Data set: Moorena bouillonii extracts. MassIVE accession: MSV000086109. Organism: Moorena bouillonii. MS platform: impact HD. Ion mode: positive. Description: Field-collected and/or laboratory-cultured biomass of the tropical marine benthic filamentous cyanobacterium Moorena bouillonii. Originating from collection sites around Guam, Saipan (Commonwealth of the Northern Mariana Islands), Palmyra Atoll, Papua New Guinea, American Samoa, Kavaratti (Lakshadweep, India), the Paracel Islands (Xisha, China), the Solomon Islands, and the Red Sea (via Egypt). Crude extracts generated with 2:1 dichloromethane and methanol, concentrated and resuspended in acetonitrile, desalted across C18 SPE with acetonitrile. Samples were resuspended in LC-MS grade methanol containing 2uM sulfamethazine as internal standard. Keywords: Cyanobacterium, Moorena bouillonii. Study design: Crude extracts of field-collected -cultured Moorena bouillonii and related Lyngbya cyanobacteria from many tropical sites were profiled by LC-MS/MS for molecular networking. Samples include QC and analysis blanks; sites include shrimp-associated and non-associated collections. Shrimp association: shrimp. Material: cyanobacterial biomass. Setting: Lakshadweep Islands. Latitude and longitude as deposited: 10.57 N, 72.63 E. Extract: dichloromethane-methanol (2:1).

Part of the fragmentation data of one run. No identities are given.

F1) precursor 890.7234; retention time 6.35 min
top: m/z 210.131
mid: m/z 211.135; 312.169
low: m/z 721.488; 722.492; 313.174; 185.061; 100.083; 385.263

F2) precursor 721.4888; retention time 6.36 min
top: m/z 721.487
mid: m/z 495.290
low: m/z 467.257; 496.292; 264.146; 283.215; 468.260; 482.358; 500.369; 312.248; 473.311; 311.246; 497.300; 246.134

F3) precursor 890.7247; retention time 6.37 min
top: m/z 210.131
mid: m/z 211.135; 312.169
low: m/z 721.487; 722.490; 594.411; 313.172

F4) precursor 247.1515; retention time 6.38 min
top: m/z 124.061
mid: m/z 148.062; 165.092
low: m/z 125.062; 107.034; 189.093; 83.029; 149.066

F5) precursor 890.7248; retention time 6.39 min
top: m/z 210.131
mid: m/z 211.135; 312.169
low: m/z 721.488; 722.493; 385.261; 185.061

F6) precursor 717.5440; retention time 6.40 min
top: m/z 495.288; 311.247
high: m/z 283.213; 467.259; 717.539; 519.435; 313.204
mid: m/z 381.266; 312.251; 496.295; 715.528; 715.483; 520.443; 699.537

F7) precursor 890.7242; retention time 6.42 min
top: m/z 210.131
mid: m/z 211.134; 312.169
low: m/z 721.489; 594.411; 313.173; 385.262

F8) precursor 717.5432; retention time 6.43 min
top: m/z 495.288; 313.200; 283.212; 311.251; 717.534; 467.258
high: m/z 245.135; 715.509; 381.267; 699.533; 382.266; 714.706; 229.105; 519.439

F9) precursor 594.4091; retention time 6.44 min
top: m/z 210.131
mid: m/z 503.242; 591.332; 211.135
low: m/z 592.337; 592.510; 549.288; 224.149; 355.060; 504.249; 121.074; 240.145; 157.080; 565.287

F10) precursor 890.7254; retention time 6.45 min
top: m/z 210.131
mid: m/z 211.134; 312.169

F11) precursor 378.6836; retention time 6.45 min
top: m/z 105.041
mid: m/z 251.102
low: m/z 106.045; 184.113; 199.948; 166.101; 243.106; 237.104; 132.053; 296.141; 376.346; 321.119; 185.116; 266.108

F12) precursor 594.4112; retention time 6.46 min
top: m/z 210.131
mid: m/z 503.240; 591.329; 211.134; 299.050
low: m/z 355.063; 592.336; 592.507; 504.242; 239.083; 549.286; 284.996; 225.026; 300.052

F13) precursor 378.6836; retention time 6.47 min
top: m/z 105.041
low: m/z 103.025; 106.045; 132.057; 376.349; 184.115; 251.106; 166.102; 377.178; 79.022; 243.102

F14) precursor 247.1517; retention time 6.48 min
top: m/z 124.060
mid: m/z 148.064; 165.091
low: m/z 107.031; 125.064; 189.092

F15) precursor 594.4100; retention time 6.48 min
top: m/z 210.131
mid: m/z 503.241; 211.134; 355.061; 299.050
low: m/z 284.996; 592.510; 591.333; 356.061; 504.242; 592.334; 549.288; 224.150; 591.455

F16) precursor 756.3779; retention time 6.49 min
top: m/z 565.279
high: m/z 566.280; 712.386
mid: m/z 652.366; 635.285; 756.373; 713.389; 567.294; 376.193; 636.295; 522.300; 105.041; 523.302; 653.364

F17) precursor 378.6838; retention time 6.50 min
top: m/z 105.041
low: m/z 106.044; 103.025; 251.102; 132.056; 376.350; 79.022; 166.102

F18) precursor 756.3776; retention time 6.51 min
top: m/z 565.279
high: m/z 566.284; 712.390; 635.290
mid: m/z 652.367; 713.394; 756.376; 653.369; 376.194; 567.291; 603.257; 636.295; 522.300; 105.041

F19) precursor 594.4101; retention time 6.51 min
top: m/z 210.131
mid: m/z 211.134; 355.063; 503.240; 299.051; 591.333
low: m/z 284.997; 592.505; 549.288; 504.246; 592.337; 224.147; 239.080; 221.067

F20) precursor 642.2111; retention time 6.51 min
top: m/z 355.060; 237.064
high: m/z 299.051; 284.997; 356.063
mid: m/z 640.444; 359.021; 223.046; 371.093; 357.059; 238.064; 281.041; 239.076; 429.079

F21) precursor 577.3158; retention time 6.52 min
top: m/z 577.316; 535.270
mid: m/z 536.272
low: m/z 575.419; 551.262; 575.297; 534.270; 461.230; 380.178; 435.248; 507.268; 549.327; 296.134; 268.246

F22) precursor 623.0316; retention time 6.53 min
top: m/z 623.032; 540.004
high: m/z 477.985
mid: m/z 558.016; 393.963; 475.990; 455.983; 413.971; 415.966; 331.944
low: m/z 541.007; 351.951; 289.932; 457.979

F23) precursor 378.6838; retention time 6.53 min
top: m/z 105.041
low: m/z 106.044; 376.348; 184.113; 166.099; 79.022; 132.055; 103.024; 251.102; 266.108; 274.127; 243.104

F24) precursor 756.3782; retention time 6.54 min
top: m/z 565.281
high: m/z 753.515; 566.286; 754.519; 495.290; 712.387
mid: m/z 635.288; 652.368; 681.368; 636.289; 713.393; 756.380; 567.288; 653.372

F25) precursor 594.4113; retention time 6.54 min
top: m/z 210.131
mid: m/z 211.136; 503.241
low: m/z 591.334; 592.506; 355.062; 592.334; 284.996; 549.284; 504.240; 299.048; 123.091; 356.062; 105.040

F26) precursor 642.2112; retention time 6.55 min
top: m/z 355.061; 237.063
high: m/z 299.050; 284.999; 356.062
mid: m/z 223.047; 357.059; 238.064; 359.022; 300.049; 390.254; 225.027; 73.014; 371.091

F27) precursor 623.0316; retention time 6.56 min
top: m/z 623.031; 540.004
high: m/z 477.986
mid: m/z 558.015; 393.963; 455.983; 475.989; 413.971; 415.966; 331.943; 541.006
low: m/z 351.951; 289.931; 457.979

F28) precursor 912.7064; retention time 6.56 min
top: m/z 912.706
low: m/z 262.128; 616.393; 489.289; 362.186; 658.502; 617.398; 210.131; 785.609; 558.448; 479.270; 352.162; 363.186; 490.295

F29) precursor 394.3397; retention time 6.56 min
top: m/z 394.340
mid: m/z 134.071
low: m/z 322.243; 323.250; 135.075; 324.253

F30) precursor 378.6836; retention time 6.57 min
top: m/z 105.041
low: m/z 106.044; 376.350; 103.025; 251.101; 79.022; 184.114; 132.057
